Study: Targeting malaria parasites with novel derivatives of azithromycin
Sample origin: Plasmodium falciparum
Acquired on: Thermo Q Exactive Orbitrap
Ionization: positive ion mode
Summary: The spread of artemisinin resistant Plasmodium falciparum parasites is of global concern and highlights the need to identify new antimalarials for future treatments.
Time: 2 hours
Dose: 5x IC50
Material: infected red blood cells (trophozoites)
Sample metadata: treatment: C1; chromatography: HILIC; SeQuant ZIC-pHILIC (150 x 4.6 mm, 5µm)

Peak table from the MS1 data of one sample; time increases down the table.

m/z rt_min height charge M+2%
797.106 15.95 3.4e4 - -
490.808 15.96 8.7e4 - -
528.765 15.96 7.0e4 - -
544.739 15.96 6.0e4 - -
354.875 15.96 4.8e4 - -
664.695 15.96 3.9e4 - -
224.100 15.96 3.5e4 - -
277.730 15.96 2.8e4 - -
142.948 15.96 2.5e4 - -
265.180 15.96 2.5e4 - -
256.899 15.98 8.0e4 - -
588.784 15.98 5.4e4 - -
312.827 15.98 4.2e4 - -
357.027 15.98 3.6e4 - -
920.670 15.98 2.8e4 - -
642.714 15.99 5.3e4 - -
340.203 15.99 5.1e4 - -
453.293 15.99 4.7e4 - -
784.735 15.99 3.9e4 - -
453.258 15.99 3.4e4 - -
156.102 15.99 3.2e4 - -
374.850 15.99 3.0e4 - -
389.132 16.01 5.8e4 - -
185.116 16.01 5.1e4 - -
550.829 16.01 4.7e4 - -
762.755 16.01 4.3e4 - -
106.086 16.01 2.8e4 - -
116.071 16.01 2.7e4 - -
248.088 16.03 8.3e4 - -
664.776 16.03 6.9e4 - -
566.803 16.03 6.2e4 - -
212.074 16.03 6.1e4 - -
218.943 16.03 4.0e4 - -
183.102 16.03 2.5e4 - -
319.072 16.04 1.3e5 - -
340.339 16.04 8.5e4 2 -
262.103 16.04 7.8e4 - -
293.098 16.04 7.7e4 - -
227.219 16.04 5.7e4 - -
452.852 16.04 5.3e4 - -
453.466 16.04 4.9e4 - -
165.055 16.04 4.8e4 - -
414.897 16.04 4.1e4 - -
393.311 16.04 4.0e4 - -
234.917 16.04 4.0e4 - -
215.094 16.04 3.3e4 - -
688.682 16.04 3.0e4 - -
139.050 16.04 2.9e4 - -
142.590 16.06 7.4e4 - -
606.004 16.06 7.3e4 - -
227.137 16.06 7.1e4 - -
212.135 16.06 7.0e4 - -
148.060 16.06 6.8e4 - -
171.149 16.06 6.4e4 - -
375.261 16.06 6.4e4 - -
332.894 16.06 6.4e4 - -
183.065 16.06 6.0e4 - -
686.757 16.06 5.3e4 - -
606.083 16.06 5.3e4 - -
453.410 16.06 4.9e4 - -
227.199 16.06 4.9e4 - -
528.845 16.06 4.9e4 - -
340.692 16.06 4.6e4 - -
340.315 16.06 4.4e4 - -
416.861 16.06 4.0e4 - -
822.774 16.06 3.4e4 - -
212.122 16.06 2.6e4 - -
430.867 16.07 6.9e4 - -
626.822 16.07 4.6e4 - -
167.053 16.07 3.3e4 - -
296.029 16.07 2.7e4 - -
454.816 16.09 7.3e4 - -
492.773 16.09 6.8e4 - -
628.704 16.09 3.4e4 - -
860.730 16.09 2.8e4 - -
344.310 16.09 2.3e4 - -
294.938 16.11 4.4e4 - -
392.915 16.11 3.6e4 - -
145.142 16.11 3.3e4 - -
256.928 16.11 2.9e4 - -
452.360 16.12 3.5e4 - -
309.094 16.14 6.9e4 - -
289.162 16.14 5.6e4 - -
120.966 16.14 5.2e4 - -
298.993 16.14 4.6e4 - -
462.350 16.14 4.1e4 - -
277.180 16.14 4.0e4 - -
324.059 16.14 3.3e4 - -
243.026 16.14 3.2e4 - -
236.180 16.14 2.6e4 - -
212.128 16.15 6.2e4 - -
212.078 16.15 5.1e4 - -
453.293 16.15 5.1e4 - -
227.212 16.15 4.8e4 - -
294.207 16.15 3.6e4 - -
497.337 16.15 3.6e4 - -
312.217 16.15 3.3e4 - -
190.087 16.15 3.0e4 - -
340.817 16.15 2.9e4 - -
996.663 16.15 2.8e4 - -
606.759 16.15 2.4e4 - -
136.940 16.17 1.6e5 - -
702.735 16.17 6.3e4 - -
239.128 16.17 6.2e4 - -
132.065 16.17 3.7e4 - -
398.325 16.17 3.4e4 - -
133.061 16.17 3.3e4 - -
189.123 16.17 3.1e4 - -
131.118 16.17 3.0e4 - -
116.107 16.17 3.0e4 - -
221.077 16.19 1.1e5 - -
468.825 16.19 1.0e5 - -
298.096 16.19 8.9e4 - -
176.962 16.19 8.1e4 - -
200.076 16.19 4.9e4 - -
340.315 16.19 4.0e4 - -
258.110 16.19 3.4e4 - -
178.123 16.19 2.6e4 - -
172.097 16.19 2.6e4 - -
475.203 16.19 2.5e4 - -
310.086 16.19 2.4e4 - -
370.850 16.22 1.3e5 - -
447.068 16.22 1.3e5 1 -
146.980 16.22 5.4e4 - -
800.709 16.22 4.3e4 - -
134.118 16.22 4.1e4 - -
1034.619 16.22 3.3e4 - -
604.759 16.24 1.0e5 - -
408.806 16.24 9.3e4 - -
413.791 16.24 5.3e4 - -
840.665 16.24 4.2e4 - -
898.687 16.24 3.9e4 - -
860.648 16.24 3.1e4 - -
274.871 16.24 2.8e4 - -
410.805 16.24 2.6e4 - -
838.667 16.25 7.5e4 - -
936.642 16.25 4.4e4 - -
822.694 16.25 4.2e4 - -
958.625 16.25 3.4e4 - -
588.785 16.27 6.2e4 - -
974.600 16.27 4.8e4 - -
742.689 16.27 3.5e4 - -
1170.553 16.27 2.4e4 - -
546.737 16.28 4.5e4 - -
219.027 16.28 2.4e4 - -
212.123 16.28 2.3e4 - -
740.692 16.30 7.5e4 - -
876.624 16.30 5.6e4 - -
261.156 16.30 4.2e4 - -
252.144 16.30 3.9e4 - -
542.222 16.30 3.6e4 - -
412.804 16.30 3.3e4 - -
227.130 16.30 3.2e4 - -
143.154 16.30 2.9e4 - -
262.152 16.32 1.6e5 - -
333.146 16.32 9.3e4 - -
642.715 16.32 7.7e4 - -
528.765 16.32 7.2e4 - -
204.006 16.32 5.4e4 - -
252.131 16.32 5.1e4 - -
762.672 16.32 5.0e4 - -
227.152 16.32 5.0e4 - -
664.696 16.32 5.0e4 - -
724.718 16.32 3.9e4 - -
250.188 16.32 2.8e4 - -
173.129 16.32 2.7e4 - -
544.739 16.33 1.4e5 - -
778.647 16.33 7.4e4 - -
456.352 16.33 5.8e4 - -
508.781 16.33 4.8e4 - -
172.133 16.33 3.6e4 - -
644.712 16.33 3.2e4 - -
530.763 16.33 3.2e4 - -
213.178 16.33 2.9e4 - -
626.739 16.35 7.9e4 - -
157.080 16.37 6.2e4 - -
329.005 16.37 5.8e4 - -
340.327 16.37 5.5e4 - -
502.251 16.37 4.6e4 - -
278.987 16.37 3.3e4 - -
241.031 16.37 2.7e4 - -
648.722 16.37 2.4e4 - -
234.145 16.38 1.4e5 - -
262.139 16.38 8.0e4 - -
680.670 16.38 7.1e4 - -
566.719 16.38 5.3e4 - -
914.579 16.38 4.4e4 - -
800.628 16.38 3.2e4 - -
309.059 16.38 3.1e4 - -
898.604 16.38 3.0e4 - -
453.258 16.38 2.8e4 - -
780.646 16.38 2.6e4 - -
243.207 16.38 2.4e4 - -
246.156 16.40 1.5e5 1 -
218.150 16.40 7.0e4 - -
718.625 16.40 6.8e4 - -
816.601 16.40 3.9e4 - -
936.556 16.40 3.9e4 - -
430.888 16.40 3.4e4 - -
110.071 16.40 3.0e4 - -
